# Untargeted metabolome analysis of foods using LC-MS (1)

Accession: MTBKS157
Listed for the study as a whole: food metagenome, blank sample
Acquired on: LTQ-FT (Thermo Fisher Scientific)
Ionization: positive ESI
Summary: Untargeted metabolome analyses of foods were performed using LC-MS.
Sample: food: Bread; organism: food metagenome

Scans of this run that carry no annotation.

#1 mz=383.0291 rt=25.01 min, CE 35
n	m/z (Th)	Abund
1	253.127	67
2	266.050	28
3	337.057	30
4	338.726	20
5	342.227	99
6	345.094	60
7	364.164	80
8	365.164	98
9	371.958	23
10	373.457	100

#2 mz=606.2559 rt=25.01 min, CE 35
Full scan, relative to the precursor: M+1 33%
n	m/z (Th)	Abund
1	343.315	3
2	357.201	4
3	361.262	8
4	374.303	32
5	445.179	5
6	456.259	6
7	473.141	100
8	571.082	6
9	583.053	4
10	588.025	8

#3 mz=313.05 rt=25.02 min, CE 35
n	m/z (Th)	Abund
1	186.944	3
2	229.098	3
3	249.165	14
4	250.178	3
5	253.062	3
6	267.066	63
7	276.977	11
8	290.179	3
9	295.030	100
10	295.876	4

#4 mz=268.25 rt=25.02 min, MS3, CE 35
n	m/z (Th)	Abund
1	183.967	3
2	212.036	100
3	252.144	9

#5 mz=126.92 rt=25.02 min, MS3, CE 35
n	m/z (Th)	Abund
1	84.935	3
2	98.902	100

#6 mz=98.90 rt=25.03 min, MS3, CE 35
n	m/z (Th)	Abund
1	70.929	100
2	81.061	42

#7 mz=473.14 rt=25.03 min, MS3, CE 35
n	m/z (Th)	Abund
1	228.156	8
2	245.906	8
3	325.246	5
4	357.213	4
5	374.172	100
6	397.258	5
7	428.114	8
8	445.254	7
9	455.366	11
10	456.284	31

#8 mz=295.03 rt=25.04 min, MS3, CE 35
n	m/z (Th)	Abund
1	168.900	7
2	176.872	4
3	186.992	4
4	197.078	7
5	204.968	5
6	221.154	7
7	224.974	5
8	249.055	24
9	267.189	4
10	277.123	100

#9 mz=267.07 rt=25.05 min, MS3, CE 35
n	m/z (Th)	Abund
1	182.772	3
2	196.508	1
3	211.006	11
4	221.175	19
5	222.846	3
6	238.870	10
7	249.103	100

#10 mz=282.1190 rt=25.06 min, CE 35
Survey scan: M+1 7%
n	m/z (Th)	Abund
1	135.965	13
2	150.091	100
3	264.064	2
4	273.191	2

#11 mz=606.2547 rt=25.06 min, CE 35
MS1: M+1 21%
n	m/z (Th)	Abund
1	343.884	3
2	361.144	13
3	374.190	17
4	428.207	3
5	455.180	6
6	473.250	100
7	473.880	4
8	567.842	3
9	571.320	6
10	574.415	3

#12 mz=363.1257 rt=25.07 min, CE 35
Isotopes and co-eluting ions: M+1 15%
n	m/z (Th)	Abund
1	170.984	10
2	215.080	8
3	263.183	70
4	289.218	100
5	290.221	10
6	345.240	45
7	348.066	10
8	354.032	32
9	354.837	23
10	357.244	11

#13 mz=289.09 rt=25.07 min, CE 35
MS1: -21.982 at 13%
n	m/z (Th)	Abund
1	127.013	3
2	155.940	2
3	170.961	2
4	187.129	2
5	189.001	85
6	213.048	5
7	229.065	2
8	244.249	6
9	271.055	100
10	272.093	6

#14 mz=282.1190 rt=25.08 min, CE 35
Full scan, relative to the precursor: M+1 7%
n	m/z (Th)	Abund
1	108.958	6
2	134.867	3
3	136.033	3
4	149.925	6
5	151.196	8
6	151.999	38
7	162.808	2
8	249.041	100
9	265.278	14
10	267.126	68

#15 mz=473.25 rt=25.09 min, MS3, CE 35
n	m/z (Th)	Abund
1	228.090	6
2	246.194	5
3	356.276	18
4	357.213	8
5	374.146	100
6	380.023	7
7	438.337	7
8	445.263	14
9	455.392	15
10	456.344	29

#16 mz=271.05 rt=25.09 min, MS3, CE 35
n	m/z (Th)	Abund
1	140.964	17
2	193.303	8
3	222.931	12
4	225.179	11
5	227.096	13
6	228.929	12
7	243.169	100
8	252.885	54
9	256.178	17

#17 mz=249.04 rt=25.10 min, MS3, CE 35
n	m/z (Th)	Abund
1	86.707	9
2	110.003	5
3	130.891	19
4	148.979	100
5	192.606	9
6	231.092	93

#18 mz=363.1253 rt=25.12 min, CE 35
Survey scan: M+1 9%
n	m/z (Th)	Abund
1	166.857	4
2	189.088	5
3	215.170	18
4	231.068	4
5	263.092	55
6	289.090	100
7	290.099	12
8	295.711	6
9	345.235	26
10	354.783	10

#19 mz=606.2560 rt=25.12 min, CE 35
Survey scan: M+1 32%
n	m/z (Th)	Abund
1	228.994	7
2	246.237	19
3	261.723	7
4	357.347	9
5	374.396	53
6	456.279	30
7	473.291	100

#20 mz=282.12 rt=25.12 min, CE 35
n	m/z (Th)	Abund
1	135.992	23
2	150.076	100
3	236.132	1
4	240.987	4
5	263.990	3

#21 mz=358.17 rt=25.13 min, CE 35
n	m/z (Th)	Abund
1	211.167	2
2	232.117	2
3	309.962	3
4	312.308	19
5	315.862	2
6	323.176	89
7	330.118	3
8	333.182	5
9	340.248	21
10	341.125	100

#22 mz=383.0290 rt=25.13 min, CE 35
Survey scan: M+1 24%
n	m/z (Th)	Abund
1	221.117	54
2	293.067	100
3	327.160	28
4	329.096	70
5	331.883	24
6	341.974	95
7	362.380	25
8	365.347	98
9	367.804	83
10	374.024	46

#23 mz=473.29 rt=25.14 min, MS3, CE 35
n	m/z (Th)	Abund
1	228.138	10
2	246.118	8
3	342.275	10
4	373.223	7
5	374.245	100
6	387.333	17
7	396.956	7
8	445.394	12
9	455.207	11
10	456.226	43

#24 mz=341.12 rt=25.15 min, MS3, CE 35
n	m/z (Th)	Abund
1	322.986	100

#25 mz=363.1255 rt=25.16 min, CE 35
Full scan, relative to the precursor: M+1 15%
n	m/z (Th)	Abund
1	171.030	10
2	189.244	7
3	229.010	14
4	245.276	11
5	263.155	86
6	289.137	100
7	290.296	22
8	327.007	7
9	345.126	57
10	346.353	8

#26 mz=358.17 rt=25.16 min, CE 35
n	m/z (Th)	Abund
1	195.778	2
2	305.348	3
3	312.081	7
4	319.861	3
5	323.090	100
6	330.066	9
7	335.728	12
8	340.316	37
9	341.041	64
10	348.822	12

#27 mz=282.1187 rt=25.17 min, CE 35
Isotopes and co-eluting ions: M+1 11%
n	m/z (Th)	Abund
1	135.976	31
2	149.960	100
3	182.889	2
4	200.056	1
5	221.058	2
6	240.799	3
7	264.021	4
8	264.953	2
9	266.024	2
10	273.090	6

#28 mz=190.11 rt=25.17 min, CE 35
n	m/z (Th)	Abund
1	144.001	100

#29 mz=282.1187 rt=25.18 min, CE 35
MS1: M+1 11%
n	m/z (Th)	Abund
1	94.908	16
2	136.993	100
3	148.947	12
4	149.925	70
5	151.078	52
6	208.836	18
7	220.922	15
8	241.955	94
9	259.955	10
10	265.062	90

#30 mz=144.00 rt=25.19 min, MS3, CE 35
n	m/z (Th)	Abund
1	59.927	6
2	83.951	31
3	84.815	15
4	101.979	100
5	126.021	5

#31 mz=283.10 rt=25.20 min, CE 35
n	m/z (Th)	Abund
1	135.962	8
2	137.023	100
3	150.122	29
4	151.119	19
5	224.933	5
6	237.044	16
7	241.927	64
8	247.132	22
9	265.175	60
10	267.253	5

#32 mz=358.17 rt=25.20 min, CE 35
n	m/z (Th)	Abund
1	311.933	8
2	312.986	3
3	322.093	5
4	323.219	100
5	327.921	6
6	330.159	3
7	340.384	21
8	341.037	50
9	342.281	5
10	349.251	20

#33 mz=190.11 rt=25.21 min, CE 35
n	m/z (Th)	Abund
1	143.979	100
2	172.023	1

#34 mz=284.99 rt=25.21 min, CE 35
n	m/z (Th)	Abund
1	152.101	1
2	244.028	100
3	250.155	1
4	254.802	2
5	267.153	4

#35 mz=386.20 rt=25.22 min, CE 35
n	m/z (Th)	Abund
1	271.336	2
2	305.138	10
3	323.200	100
4	337.268	3
5	350.229	1
6	362.265	1
7	368.106	5
8	369.106	3
9	372.198	5
10	378.232	3

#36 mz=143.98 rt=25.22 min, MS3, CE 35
n	m/z (Th)	Abund
1	59.965	6
2	83.850	34
3	84.935	21
4	101.946	100
5	126.001	10

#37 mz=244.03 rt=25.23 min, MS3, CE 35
n	m/z (Th)	Abund
1	153.980	4
2	169.900	5
3	171.913	4
4	181.980	11
5	197.913	18
6	200.046	7
7	200.954	54
8	215.446	6
9	216.057	9
10	225.862	100

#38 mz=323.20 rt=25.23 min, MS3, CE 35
n	m/z (Th)	Abund
1	175.021	4
2	231.007	19
3	287.191	9
4	305.192	100

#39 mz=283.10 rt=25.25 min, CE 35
n	m/z (Th)	Abund
1	94.957	12
2	116.910	8
3	135.975	11
4	137.011	100
5	150.098	21
6	151.077	9
7	209.188	9
8	225.045	8
9	242.012	30
10	265.112	39

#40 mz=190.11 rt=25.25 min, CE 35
n	m/z (Th)	Abund
1	143.990	100
2	148.125	1
3	171.977	1

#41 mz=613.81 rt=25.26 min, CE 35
n	m/z (Th)	Abund
1	316.225	42
2	346.935	30
3	433.359	90
4	528.092	30
5	541.371	45
6	578.435	39
7	586.756	67
8	591.512	75
9	595.395	100
10	607.424	58

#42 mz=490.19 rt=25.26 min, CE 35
n	m/z (Th)	Abund
1	310.279	4
2	326.921	2
3	369.005	4
4	392.349	2
5	444.536	10
6	451.675	3
7	454.326	1
8	472.245	100
9	478.686	17

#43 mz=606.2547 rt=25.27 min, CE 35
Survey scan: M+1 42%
n	m/z (Th)	Abund
1	229.155	5
2	374.103	26
3	375.310	16
4	457.119	9
5	473.166	100
6	474.256	50
7	561.311	6
8	573.266	5
9	589.160	4
10	595.577	11

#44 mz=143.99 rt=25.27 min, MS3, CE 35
n	m/z (Th)	Abund
1	59.898	5
2	83.911	32
3	84.884	26
4	101.996	100
5	125.911	10

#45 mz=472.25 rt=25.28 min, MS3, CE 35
n	m/z (Th)	Abund
1	177.846	5
2	261.958	5
3	281.822	8
4	292.180	25
5	310.112	100
6	453.925	6

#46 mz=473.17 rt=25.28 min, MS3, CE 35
n	m/z (Th)	Abund
1	246.117	43
2	374.264	100
3	456.419	29

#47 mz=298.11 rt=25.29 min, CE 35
n	m/z (Th)	Abund
1	152.040	100
2	166.008	2
3	249.177	5
4	252.235	1
5	257.056	2
6	270.101	1
7	279.269	4
8	280.203	5
9	281.094	2

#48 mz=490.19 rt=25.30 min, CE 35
n	m/z (Th)	Abund
1	310.232	13
2	327.324	3
3	328.104	3
4	369.051	3
5	386.152	2
6	404.763	2
7	449.328	2
8	462.171	2
9	471.553	5
10	472.278	100

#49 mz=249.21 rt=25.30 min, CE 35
n	m/z (Th)	Abund
1	100.858	3
2	114.848	35
3	149.125	7
4	173.030	100
5	174.860	8
6	193.093	6
7	203.034	9
8	221.099	4
9	230.978	37
10	232.006	6

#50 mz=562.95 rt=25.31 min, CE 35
n	m/z (Th)	Abund
1	374.430	100
2	398.327	64
3	526.383	53
4	535.684	41
5	543.161	65
6	544.420	57
7	545.309	46
8	546.488	66
9	549.880	40
10	554.053	39

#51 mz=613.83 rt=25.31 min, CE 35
n	m/z (Th)	Abund
1	432.453	78
2	488.798	31
3	536.500	26
4	559.423	19
5	596.270	100

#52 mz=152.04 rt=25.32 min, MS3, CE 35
n	m/z (Th)	Abund
1	135.028	100

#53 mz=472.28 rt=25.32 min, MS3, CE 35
n	m/z (Th)	Abund
1	244.113	3
2	292.254	37
3	310.166	100
4	426.094	9
5	444.553	18
6	454.239	37

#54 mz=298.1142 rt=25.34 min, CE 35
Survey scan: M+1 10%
n	m/z (Th)	Abund
1	151.924	100
2	166.100	2
3	207.909	2
4	234.181	2
5	249.036	9
6	262.999	5
7	268.036	2
8	270.257	4
9	280.315	10
10	282.182	4

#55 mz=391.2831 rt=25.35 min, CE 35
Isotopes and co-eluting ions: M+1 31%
n	m/z (Th)	Abund
1	148.944	58
2	149.971	43
3	166.998	15
4	280.029	100
5	307.049	15
6	335.100	52
7	347.035	21
8	364.364	18
9	374.166	30
10	382.932	26

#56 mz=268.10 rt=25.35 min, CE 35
n	m/z (Th)	Abund
1	109.969	1
2	135.965	100
3	221.218	3
4	221.867	4
5	223.038	3
6	235.941	1
7	244.822	2
8	250.033	9
9	251.094	3
10	259.137	3

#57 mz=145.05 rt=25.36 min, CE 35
n	m/z (Th)	Abund
1	84.927	1
2	98.985	31
3	126.982	100

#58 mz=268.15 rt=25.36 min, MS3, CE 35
n	m/z (Th)	Abund
1	129.124	1
2	184.141	1
3	212.144	100
4	240.419	1
5	252.134	3

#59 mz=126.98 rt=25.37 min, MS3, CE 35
n	m/z (Th)	Abund
1	84.885	3
2	98.931	100

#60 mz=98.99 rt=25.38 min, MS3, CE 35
n	m/z (Th)	Abund
1	52.837	63
2	70.878	100
3	80.806	94

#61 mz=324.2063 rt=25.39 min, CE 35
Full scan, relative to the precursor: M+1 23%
n	m/z (Th)	Abund
1	212.006	2
2	268.210	100

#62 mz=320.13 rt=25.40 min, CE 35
n	m/z (Th)	Abund
1	141.066	67
2	142.967	7
3	180.121	14
4	188.894	8
5	256.240	13
6	260.917	13
7	267.045	26
8	289.036	13
9	302.191	51
10	302.981	100

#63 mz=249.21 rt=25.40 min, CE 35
n	m/z (Th)	Abund
1	114.891	24
2	116.878	8
3	131.011	5
4	134.913	3
5	149.005	6
6	172.970	100
7	190.981	4
8	193.047	4
9	231.090	42
10	232.161	16

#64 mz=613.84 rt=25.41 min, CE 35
n	m/z (Th)	Abund
1	244.295	100
2	330.147	25
3	363.685	29
4	404.992	72
5	406.024	23
6	455.048	35
7	487.039	27
8	567.702	40
9	573.639	66
10	595.322	78

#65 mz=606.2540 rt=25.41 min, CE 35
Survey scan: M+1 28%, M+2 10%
n	m/z (Th)	Abund
1	304.978	16
2	325.325	12
3	374.229	33
4	375.177	17
5	457.196	11
6	472.727	21
7	473.428	99
8	474.234	100
9	584.895	14
10	589.551	18

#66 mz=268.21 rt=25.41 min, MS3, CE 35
n	m/z (Th)	Abund
1	166.041	1
2	184.283	2
3	212.066	100
4	252.157	7

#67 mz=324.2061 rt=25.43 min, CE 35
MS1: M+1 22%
n	m/z (Th)	Abund
1	212.179	3
2	268.125	100
3	279.212	1
4	306.173	1

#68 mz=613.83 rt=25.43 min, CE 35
n	m/z (Th)	Abund
1	325.278	27
2	480.833	17
3	497.574	16
4	512.736	27
5	527.429	21
6	532.543	27
7	548.118	20
8	586.829	16
9	595.292	100
10	597.385	18

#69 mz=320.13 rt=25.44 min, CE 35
n	m/z (Th)	Abund
1	115.932	8
2	140.934	34
3	226.181	5
4	261.108	5
5	267.067	14
6	270.924	7
7	279.038	4
8	301.962	31
9	302.946	100
10	310.745	13

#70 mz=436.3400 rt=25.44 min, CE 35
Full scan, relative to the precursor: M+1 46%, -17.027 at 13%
n	m/z (Th)	Abund
1	289.128	20
2	316.704	11
3	337.308	9
4	382.320	12
5	390.393	30
6	391.117	100
7	395.217	10
8	399.863	21
9	411.809	33
10	418.285	14

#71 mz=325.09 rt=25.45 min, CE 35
n	m/z (Th)	Abund
1	212.089	2
2	268.147	100
3	269.165	24
4	307.201	7

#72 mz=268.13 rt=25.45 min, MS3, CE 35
n	m/z (Th)	Abund
1	183.949	1
2	212.074	100
3	252.207	8

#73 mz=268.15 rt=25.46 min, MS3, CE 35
n	m/z (Th)	Abund
1	212.136	100
2	224.726	2
3	252.301	7

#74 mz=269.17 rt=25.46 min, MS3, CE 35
n	m/z (Th)	Abund
1	184.284	1
2	212.067	42
3	213.124	100
4	224.956	2
5	253.194	19

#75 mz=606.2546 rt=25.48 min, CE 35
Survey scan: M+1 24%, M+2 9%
n	m/z (Th)	Abund
1	343.392	6
2	360.931	6
3	374.244	40
4	445.097	7
5	456.241	5
6	473.229	100
7	571.173	5
8	579.767	6
9	587.754	6
10	588.616	14

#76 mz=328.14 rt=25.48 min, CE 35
n	m/z (Th)	Abund
1	292.173	2
2	310.134	100

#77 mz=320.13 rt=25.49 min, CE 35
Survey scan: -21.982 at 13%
n	m/z (Th)	Abund
1	141.018	62
2	180.185	9
3	267.269	9
4	271.060	14
5	278.816	13
6	290.821	18
7	292.204	8
8	302.072	28
9	302.955	100
10	309.182	13

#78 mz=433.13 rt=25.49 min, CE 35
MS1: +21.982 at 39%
n	m/z (Th)	Abund
1	270.301	14
2	270.972	64
3	355.038	17
4	370.953	21
5	397.074	42
6	413.128	19
7	415.015	100
8	419.957	21
9	420.745	45
10	421.996	35

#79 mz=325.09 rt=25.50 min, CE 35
n	m/z (Th)	Abund
1	184.820	2
2	212.148	4
3	213.013	2
4	235.197	3
5	268.129	100
6	269.248	43
7	288.926	2
8	307.259	12
9	318.064	2

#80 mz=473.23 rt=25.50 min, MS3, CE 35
n	m/z (Th)	Abund
1	228.060	12
2	362.061	4
3	369.212	2
4	374.155	100
5	397.071	6
6	408.238	5
7	428.183	3
8	445.307	14
9	455.493	5
10	456.336	21

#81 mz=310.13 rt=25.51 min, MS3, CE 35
n	m/z (Th)	Abund
1	120.006	4
2	132.186	4
3	144.103	2
4	166.088	17
5	178.093	4
6	232.010	3
7	264.216	31
8	274.368	1
9	282.116	16
10	292.218	100

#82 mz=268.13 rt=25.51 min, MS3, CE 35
n	m/z (Th)	Abund
1	149.116	1
2	184.088	2
3	212.157	100
4	213.166	3
5	252.151	5

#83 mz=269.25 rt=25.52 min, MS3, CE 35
n	m/z (Th)	Abund
1	120.446	5
2	212.026	46
3	213.075	100
4	225.886	3
5	253.181	11

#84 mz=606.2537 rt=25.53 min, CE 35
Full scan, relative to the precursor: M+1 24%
n	m/z (Th)	Abund
1	228.004	2
2	343.246	2
3	361.156	7
4	374.165	35
5	445.100	5
6	456.159	5
7	473.170	100
8	570.956	4
9	588.097	7
10	589.297	8

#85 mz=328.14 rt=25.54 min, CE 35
n	m/z (Th)	Abund
1	135.889	1
2	292.226	1
3	310.209	100

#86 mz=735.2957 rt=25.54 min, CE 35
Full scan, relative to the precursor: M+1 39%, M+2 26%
n	m/z (Th)	Abund
1	438.329	25
2	456.302	22
3	501.171	22
4	537.210	17
5	552.229	26
6	570.303	33
7	684.851	26
8	699.447	46
9	717.377	100
10	720.656	15

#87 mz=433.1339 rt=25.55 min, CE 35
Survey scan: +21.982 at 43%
n	m/z (Th)	Abund
1	127.082	27
2	265.278	67
3	270.292	22
4	270.961	68
5	316.928	29
6	373.892	42
7	396.863	58
8	409.180	71
9	415.081	100
10	418.064	84

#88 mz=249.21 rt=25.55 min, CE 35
n	m/z (Th)	Abund
1	114.866	33
2	131.054	7
3	158.881	5
4	172.865	100
5	174.893	8
6	189.908	3
7	218.995	5
8	229.203	5
9	231.092	34
10	232.168	16

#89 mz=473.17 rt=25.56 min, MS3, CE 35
n	m/z (Th)	Abund
1	200.024	7
2	228.069	42
3	241.238	6
4	245.811	7
5	342.508	12
6	356.930	5
7	374.305	100
8	401.459	6
9	445.438	55
10	456.252	52

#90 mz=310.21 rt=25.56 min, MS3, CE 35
n	m/z (Th)	Abund
1	119.994	2
2	131.975	1
3	166.056	19
4	178.088	6
5	244.161	1
6	264.086	21
7	282.193	19
8	292.154	100

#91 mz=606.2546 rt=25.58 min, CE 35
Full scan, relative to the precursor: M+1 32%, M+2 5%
n	m/z (Th)	Abund
1	246.063	3
2	361.323	8
3	374.192	32
4	445.173	3
5	456.221	4
6	473.247	100
7	551.958	4
8	588.422	11
9	589.420	3
10	597.780	2

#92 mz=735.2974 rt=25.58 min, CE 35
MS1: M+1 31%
n	m/z (Th)	Abund
1	456.292	23
2	474.334	21
3	495.227	19
4	513.305	14
5	531.366	15
6	537.212	25
7	570.337	34
8	638.273	18
9	699.343	30
10	717.492	100

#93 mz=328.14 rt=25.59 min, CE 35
n	m/z (Th)	Abund
1	310.137	100
2	311.284	1

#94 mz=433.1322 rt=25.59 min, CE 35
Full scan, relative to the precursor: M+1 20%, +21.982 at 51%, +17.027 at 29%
n	m/z (Th)	Abund
1	127.094	24
2	252.806	40
3	271.143	100
4	288.778	18
5	335.177	31
6	379.277	44
7	394.349	16
8	415.193	35
9	422.341	58
10	424.176	40

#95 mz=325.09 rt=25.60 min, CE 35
n	m/z (Th)	Abund
1	191.093	1
2	212.091	4
3	213.154	1
4	235.250	4
5	268.153	100
6	269.246	46
7	288.932	2
8	294.176	2
9	307.174	16
10	315.805	4

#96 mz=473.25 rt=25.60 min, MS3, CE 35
n	m/z (Th)	Abund
1	211.158	7
2	218.214	5
3	246.020	12
4	259.953	8
5	369.234	9
6	374.150	100
7	428.053	14
8	444.977	26
9	455.282	6
10	456.135	9

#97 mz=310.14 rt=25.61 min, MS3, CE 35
n	m/z (Th)	Abund
1	120.110	2
2	132.029	1
3	162.320	1
4	166.066	12
5	178.052	5
6	244.114	3
7	264.097	20
8	282.210	17
9	292.136	100

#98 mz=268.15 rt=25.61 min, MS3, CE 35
n	m/z (Th)	Abund
1	183.996	2
2	210.363	1
3	212.099	100
4	252.199	5

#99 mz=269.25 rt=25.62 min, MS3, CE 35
n	m/z (Th)	Abund
1	137.910	3
2	212.109	29
3	213.132	100
4	225.406	3
5	253.268	2
6	269.248	3

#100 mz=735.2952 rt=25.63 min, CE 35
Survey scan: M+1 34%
n	m/z (Th)	Abund
1	258.317	26
2	438.209	26
3	446.424	19
4	474.065	19
5	513.479	24
6	537.159	45
7	552.263	21
8	604.330	27
9	699.526	34
10	717.409	100

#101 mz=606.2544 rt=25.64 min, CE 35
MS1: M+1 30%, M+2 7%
n	m/z (Th)	Abund
1	246.025	8
2	361.257	8
3	374.203	30
4	375.281	10
5	473.159	100
6	474.280	62
7	560.525	6
8	579.999	7
9	588.543	11
10	590.284	6

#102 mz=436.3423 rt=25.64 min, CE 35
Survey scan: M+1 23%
n	m/z (Th)	Abund
1	307.980	5
2	336.978	7
3	363.219	16
4	391.113	100
5	400.350	6
6	401.254	4
7	406.120	4
8	418.121	20
9	418.992	23
10	427.033	5

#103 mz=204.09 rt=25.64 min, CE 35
n	m/z (Th)	Abund
1	113.895	41
2	126.082	25
3	137.942	25
4	143.907	15
5	155.918	10
6	158.032	30
7	162.858	56
8	167.890	100
9	180.850	17
10	186.070	65

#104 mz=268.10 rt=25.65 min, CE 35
n	m/z (Th)	Abund
1	136.013	100
2	151.935	3
3	182.177	1
4	212.158	2
5	221.980	1
6	245.013	1
7	250.165	9
8	251.108	4
9	253.717	4
10	259.207	4

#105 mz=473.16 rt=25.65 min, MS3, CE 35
n	m/z (Th)	Abund
1	228.237	12
2	245.917	7
3	342.498	11
4	357.216	8
5	359.229	7
6	374.227	100
7	387.176	7
8	445.336	31
9	455.269	16
10	456.293	49

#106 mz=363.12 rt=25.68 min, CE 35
n	m/z (Th)	Abund
1	189.094	2
2	216.191	2
3	245.245	11
4	263.097	100
5	264.284	13
6	273.025	4
7	345.084	28
8	346.059	3
9	352.014	6
10	353.963	4

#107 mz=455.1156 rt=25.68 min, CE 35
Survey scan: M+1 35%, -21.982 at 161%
n	m/z (Th)	Abund
1	275.103	19
2	293.179	100
3	294.152	4
4	329.177	17
5	366.011	3
6	419.003	4
7	427.347	4
8	432.880	3
9	436.387	7
10	437.308	9

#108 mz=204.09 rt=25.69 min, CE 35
n	m/z (Th)	Abund
1	95.908	11
2	113.874	46
3	126.037	38
4	137.905	17
5	143.934	41
6	155.953	29
7	158.177	25
8	162.934	51
9	167.916	100
10	186.059	53

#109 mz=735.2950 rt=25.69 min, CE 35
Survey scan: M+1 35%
n	m/z (Th)	Abund
1	393.292	36
2	513.277	42
3	514.289	91
4	537.323	33
5	571.184	100
6	615.758	35
7	621.461	33
8	700.322	59
9	717.321	34
10	718.423	78

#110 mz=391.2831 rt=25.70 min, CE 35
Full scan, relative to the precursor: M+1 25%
n	m/z (Th)	Abund
1	149.006	57
2	149.874	19
3	163.885	19
4	166.998	24
5	278.829	37
6	279.885	46
7	301.949	20
8	374.135	63
9	380.834	38
10	382.846	100

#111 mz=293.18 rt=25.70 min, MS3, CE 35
n	m/z (Th)	Abund
1	90.840	4
2	149.087	3
3	166.926	4
4	275.103	100

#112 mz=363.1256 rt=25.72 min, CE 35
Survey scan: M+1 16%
n	m/z (Th)	Abund
1	199.058	1
2	200.809	2
3	245.083	11
4	263.092	100
5	264.078	6
6	267.209	2
7	317.160	5
8	344.081	5
9	345.149	19
10	346.109	1

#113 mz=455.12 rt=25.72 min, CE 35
n	m/z (Th)	Abund
1	275.089	11
2	293.078	100
3	329.166	20
4	410.065	7
5	414.396	4
6	431.480	8
7	434.356	5
8	444.155	14
9	446.018	7
10	449.192	4

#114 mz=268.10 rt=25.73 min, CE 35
n	m/z (Th)	Abund
1	135.924	100
2	208.172	3
3	212.170	2
4	222.002	2
5	227.845	1
6	250.161	5

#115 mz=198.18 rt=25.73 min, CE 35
n	m/z (Th)	Abund
1	82.918	41
2	92.962	16
3	94.968	29
4	97.040	40
5	107.036	14
6	110.997	12
7	113.862	15
8	120.995	34
9	138.994	13
10	179.992	100

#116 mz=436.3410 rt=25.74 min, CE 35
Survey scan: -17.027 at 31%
n	m/z (Th)	Abund
1	149.120	3
2	248.281	8
3	278.858	3
4	363.066	4
5	371.725	3
6	391.090	100
7	400.201	5
8	401.120	2
9	418.213	13
10	424.385	7

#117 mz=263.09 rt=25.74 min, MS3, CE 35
n	m/z (Th)	Abund
1	197.658	100
2	198.889	50

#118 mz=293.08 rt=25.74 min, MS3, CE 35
n	m/z (Th)	Abund
1	166.913	8
2	207.224	3
3	244.930	8
4	275.136	100
